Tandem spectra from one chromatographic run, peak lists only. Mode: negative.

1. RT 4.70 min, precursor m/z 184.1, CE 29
88.8 : 0.573
89.8 : 0.187
120.9 : 0.346
122.7 : 0.176
123.8 : 0.234
138.9 : 0.323
146.0 : 0.310
146.9 : 0.370
164.9 : 0.617
166.0 : 1.000

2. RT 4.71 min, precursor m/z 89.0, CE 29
70.9 : 0.007
88.9 : 1.000

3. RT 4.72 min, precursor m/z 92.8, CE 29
73.9 : 0.004
92.8 : 1.000

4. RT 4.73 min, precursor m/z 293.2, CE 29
221.2 : 0.358
236.1 : 1.000

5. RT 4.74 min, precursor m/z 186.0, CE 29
91.8 : 0.291
92.8 : 0.179
123.9 : 0.507
124.9 : 0.229
140.9 : 0.417
146.9 : 0.590
148.0 : 0.476
165.9 : 0.415
166.9 : 1.000
168.1 : 0.492

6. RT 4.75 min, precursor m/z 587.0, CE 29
221.0 : 0.170
236.1 : 0.330
293.1 : 1.000

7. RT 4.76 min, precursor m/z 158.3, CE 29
113.0 : 0.006
114.1 : 0.007
114.8 : 0.033
139.0 : 0.007
158.0 : 1.000

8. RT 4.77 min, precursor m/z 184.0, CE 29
88.8 : 0.729
91.8 : 0.197
120.9 : 0.238
139.0 : 0.315
140.0 : 0.186
141.0 : 0.190
145.9 : 0.385
146.8 : 0.245
164.9 : 0.775
165.9 : 1.000

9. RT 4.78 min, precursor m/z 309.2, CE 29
171.1 : 0.041
201.0 : 0.028
209.2 : 0.024
219.1 : 0.065
227.1 : 0.067
247.2 : 0.025
265.0 : 0.022
273.2 : 0.033
291.2 : 1.000
292.2 : 0.138

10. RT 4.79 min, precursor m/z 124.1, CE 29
59.7 : 0.045
61.8 : 1.000
79.5 : 0.622
90.8 : 0.127
91.9 : 0.068
92.7 : 0.036
96.9 : 0.052
104.8 : 0.301
105.9 : 0.075
123.7 : 0.779

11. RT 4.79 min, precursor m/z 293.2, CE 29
193.1 : 0.401
194.0 : 0.054
221.1 : 0.375
236.1 : 1.000
237.1 : 0.039
249.1 : 0.373
250.2 : 0.043

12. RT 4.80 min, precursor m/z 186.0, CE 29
92.0 : 0.273
92.9 : 0.245
122.9 : 0.219
123.8 : 0.365
125.0 : 0.181
147.0 : 0.425
148.0 : 0.465
165.8 : 0.438
167.0 : 1.000
167.9 : 0.450

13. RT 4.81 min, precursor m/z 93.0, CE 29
61.9 : 0.001
72.0 : 0.001
92.8 : 1.000

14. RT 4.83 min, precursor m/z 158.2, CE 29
112.8 : 0.016
114.8 : 0.029
139.0 : 0.012
158.1 : 1.000

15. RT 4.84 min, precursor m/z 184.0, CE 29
88.7 : 0.613
90.8 : 0.188
110.8 : 0.164
120.8 : 0.205
138.8 : 0.169
139.9 : 0.165
140.9 : 0.190
145.9 : 0.424
164.9 : 0.796
165.9 : 1.000

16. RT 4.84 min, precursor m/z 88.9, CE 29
87.9 : 0.169
88.8 : 1.000

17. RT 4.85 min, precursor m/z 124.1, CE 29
59.8 : 0.076
60.9 : 0.088
61.8 : 1.000
79.5 : 0.664
90.8 : 0.129
91.8 : 0.064
92.8 : 0.053
103.8 : 0.027
104.8 : 0.176
123.7 : 0.572

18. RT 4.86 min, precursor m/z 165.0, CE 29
73.9 : 0.302
74.8 : 0.368
92.8 : 0.316
101.9 : 0.271
120.9 : 0.347
133.0 : 0.529
137.0 : 1.000
146.8 : 0.315
148.9 : 0.984
164.9 : 0.478

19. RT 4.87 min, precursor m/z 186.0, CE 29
90.8 : 0.255
91.7 : 0.183
92.8 : 0.204
123.9 : 0.371
145.8 : 0.169
146.8 : 0.392
147.9 : 0.472
165.9 : 0.313
166.9 : 1.000
168.0 : 0.466

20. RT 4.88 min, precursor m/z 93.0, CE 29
64.9 : 0.001
72.0 : 0.002
89.9 : 0.001
92.7 : 1.000

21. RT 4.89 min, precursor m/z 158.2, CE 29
113.0 : 0.013
114.0 : 0.010
114.9 : 0.039
128.9 : 0.005
139.0 : 0.012
158.1 : 1.000

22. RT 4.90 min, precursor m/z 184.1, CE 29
88.9 : 0.475
90.9 : 0.309
120.9 : 0.290
133.0 : 0.185
138.9 : 0.193
140.9 : 0.193
146.0 : 0.305
146.9 : 0.371
165.0 : 0.833
165.9 : 1.000

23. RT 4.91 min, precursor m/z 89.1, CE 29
87.9 : 0.103
88.8 : 1.000

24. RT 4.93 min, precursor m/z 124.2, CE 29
60.1 : 0.068
61.6 : 1.000
79.2 : 0.171
79.9 : 0.613
90.9 : 0.218
96.7 : 0.077
103.9 : 0.078
104.8 : 0.272
105.9 : 0.087
123.8 : 0.952

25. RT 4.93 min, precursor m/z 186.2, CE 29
91.9 : 0.258
92.9 : 0.246
123.9 : 0.457
124.9 : 0.196
141.0 : 0.179
147.0 : 0.421
148.0 : 0.456
166.0 : 0.356
167.0 : 1.000
167.9 : 0.451

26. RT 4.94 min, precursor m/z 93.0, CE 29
60.0 : 0.001
60.8 : 0.012
62.0 : 0.001
92.8 : 1.000

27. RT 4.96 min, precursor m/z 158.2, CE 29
113.0 : 0.008
114.8 : 0.041
138.9 : 0.009
158.0 : 1.000

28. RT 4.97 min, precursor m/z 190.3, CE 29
189.5 : 0.129
190.1 : 1.000

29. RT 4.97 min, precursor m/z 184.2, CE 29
88.8 : 0.748
90.7 : 0.223
131.8 : 0.241
140.0 : 0.342
141.0 : 0.293
145.9 : 0.389
146.9 : 0.286
163.9 : 0.245
164.8 : 0.687
165.8 : 1.000

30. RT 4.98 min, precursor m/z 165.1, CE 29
73.8 : 0.441
92.9 : 0.345
101.0 : 0.331
120.8 : 0.343
132.9 : 0.511
136.0 : 0.413
136.9 : 1.000
147.0 : 0.385
148.9 : 0.613
164.9 : 0.315

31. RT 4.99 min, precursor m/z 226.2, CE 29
181.0 : 0.116
198.0 : 0.303
199.2 : 0.034
208.2 : 1.000
209.1 : 0.992
210.1 : 0.096

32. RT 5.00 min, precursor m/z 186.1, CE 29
90.9 : 0.222
91.7 : 0.228
92.7 : 0.247
123.9 : 0.441
124.8 : 0.243
146.8 : 0.395
147.8 : 0.446
165.9 : 0.456
166.9 : 1.000
168.0 : 0.484

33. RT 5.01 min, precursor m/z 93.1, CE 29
92.7 : 1.000

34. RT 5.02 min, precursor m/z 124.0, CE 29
59.8 : 0.148
61.8 : 0.805
78.7 : 0.086
79.7 : 0.678
90.7 : 0.219
91.9 : 0.067
92.7 : 0.063
104.0 : 0.072
104.9 : 0.158
123.8 : 1.000

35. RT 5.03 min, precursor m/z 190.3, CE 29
146.1 : 0.006
146.9 : 0.007
163.0 : 0.007
173.0 : 0.034
176.0 : 0.007
177.0 : 0.011
190.1 : 1.000

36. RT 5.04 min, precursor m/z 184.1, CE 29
88.8 : 0.558
89.8 : 0.175
91.8 : 0.158
120.9 : 0.181
139.0 : 0.188
140.1 : 0.204
146.0 : 0.364
146.8 : 0.340
165.0 : 0.510
165.9 : 1.000

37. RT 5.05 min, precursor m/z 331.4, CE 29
313.2 : 1.000
314.3 : 0.275
331.2 : 0.259

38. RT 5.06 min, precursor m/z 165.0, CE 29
74.0 : 0.228
92.8 : 0.386
100.8 : 0.268
120.9 : 0.246
132.8 : 0.496
135.8 : 0.259
136.9 : 1.000
148.3 : 0.264
148.9 : 0.746
165.0 : 0.573

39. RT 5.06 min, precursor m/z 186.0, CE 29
90.7 : 0.223
91.8 : 0.203
92.8 : 0.233
123.8 : 0.296
124.9 : 0.165
146.9 : 0.365
147.9 : 0.403
165.8 : 0.395
166.9 : 1.000
167.8 : 0.397

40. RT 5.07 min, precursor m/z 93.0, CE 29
59.9 : 0.001
92.8 : 1.000

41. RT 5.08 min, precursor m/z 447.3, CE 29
148.8 : 0.069
158.8 : 0.051
179.0 : 0.029
267.1 : 0.020
347.2 : 0.099
348.3 : 0.021
417.1 : 0.206
418.3 : 0.047
432.3 : 0.030
447.2 : 1.000

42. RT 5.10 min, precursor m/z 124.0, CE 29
61.8 : 0.802
79.2 : 0.251
79.8 : 0.516
90.8 : 0.217
91.9 : 0.077
92.9 : 0.037
96.9 : 0.023
103.8 : 0.099
104.8 : 0.198
123.7 : 1.000

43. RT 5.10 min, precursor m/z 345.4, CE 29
309.3 : 0.022
313.3 : 1.000
314.4 : 0.240
327.2 : 0.039
331.2 : 0.338
332.3 : 0.109

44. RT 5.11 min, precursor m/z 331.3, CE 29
313.2 : 1.000
314.2 : 0.234
331.3 : 0.252

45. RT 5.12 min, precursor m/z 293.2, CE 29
171.1 : 0.238
185.0 : 0.065
186.0 : 0.026
236.2 : 0.036
275.1 : 1.000

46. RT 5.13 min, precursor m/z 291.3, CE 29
124.9 : 0.062
170.9 : 0.125
185.0 : 1.000
186.1 : 0.104
197.1 : 0.151
209.1 : 0.063
247.1 : 0.393
273.1 : 0.662
274.3 : 0.106
289.1 : 0.075

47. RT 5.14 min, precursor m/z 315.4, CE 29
154.9 : 0.053
171.0 : 0.163
277.3 : 0.039
279.3 : 0.127
295.3 : 0.197
296.7 : 0.559
297.4 : 1.000
298.4 : 0.234
311.3 : 0.120
313.2 : 0.236

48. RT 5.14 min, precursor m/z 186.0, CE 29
91.7 : 0.231
92.8 : 0.232
123.9 : 0.389
125.0 : 0.301
146.8 : 0.470
147.9 : 0.410
165.8 : 0.348
166.9 : 1.000
167.9 : 0.430
186.0 : 0.262

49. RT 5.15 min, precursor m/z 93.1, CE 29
71.0 : 0.001
92.8 : 1.000

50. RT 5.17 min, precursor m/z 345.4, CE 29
313.2 : 1.000
314.3 : 0.240
327.3 : 0.029
331.3 : 0.304
332.2 : 0.060

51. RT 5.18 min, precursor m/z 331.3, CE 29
313.2 : 1.000
314.2 : 0.250
331.3 : 0.275

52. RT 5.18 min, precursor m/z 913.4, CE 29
277.1 : 0.256
305.1 : 0.048
379.0 : 0.991
397.2 : 0.630
543.1 : 0.112
635.3 : 1.000
653.4 : 0.363
656.6 : 0.055
657.2 : 0.963
675.2 : 0.283

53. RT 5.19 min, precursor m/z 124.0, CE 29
59.7 : 0.099
61.7 : 0.677
79.2 : 0.281
79.8 : 0.416
80.7 : 0.036
90.8 : 0.255
91.9 : 0.079
103.8 : 0.085
104.9 : 0.192
123.9 : 1.000

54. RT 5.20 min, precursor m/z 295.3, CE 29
171.0 : 0.726
172.1 : 0.062
179.0 : 0.063
185.0 : 0.038
186.1 : 0.049
195.0 : 0.041
251.3 : 0.058
277.1 : 1.000
278.3 : 0.175
295.2 : 0.050

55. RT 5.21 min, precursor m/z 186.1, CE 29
90.8 : 0.244
91.9 : 0.362
92.9 : 0.329
124.0 : 0.631
125.0 : 0.369
146.9 : 0.513
147.8 : 0.534
166.0 : 0.573
166.8 : 1.000
168.0 : 0.705

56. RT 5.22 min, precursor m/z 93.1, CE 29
91.7 : 0.040
92.8 : 1.000

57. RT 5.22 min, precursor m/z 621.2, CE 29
364.4 : 0.058
477.2 : 0.059
519.0 : 0.060
533.0 : 0.065
536.5 : 0.113
537.1 : 1.000
551.2 : 0.232
561.0 : 0.117
579.1 : 0.261
590.8 : 0.051

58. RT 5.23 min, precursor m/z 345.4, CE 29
313.2 : 1.000
314.3 : 0.238
327.3 : 0.032
331.3 : 0.297
332.3 : 0.073

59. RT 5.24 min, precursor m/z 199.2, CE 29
181.0 : 0.019
199.0 : 1.000

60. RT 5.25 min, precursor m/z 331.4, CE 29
313.2 : 1.000
314.2 : 0.240
331.3 : 0.290

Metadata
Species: Nicotiana tabacum
Sample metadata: strain: White Burley; material: leaf; method: LC-MS negative ion mode, Thermo LTQ
Project: M-CMV infected Nicotiana tabacum
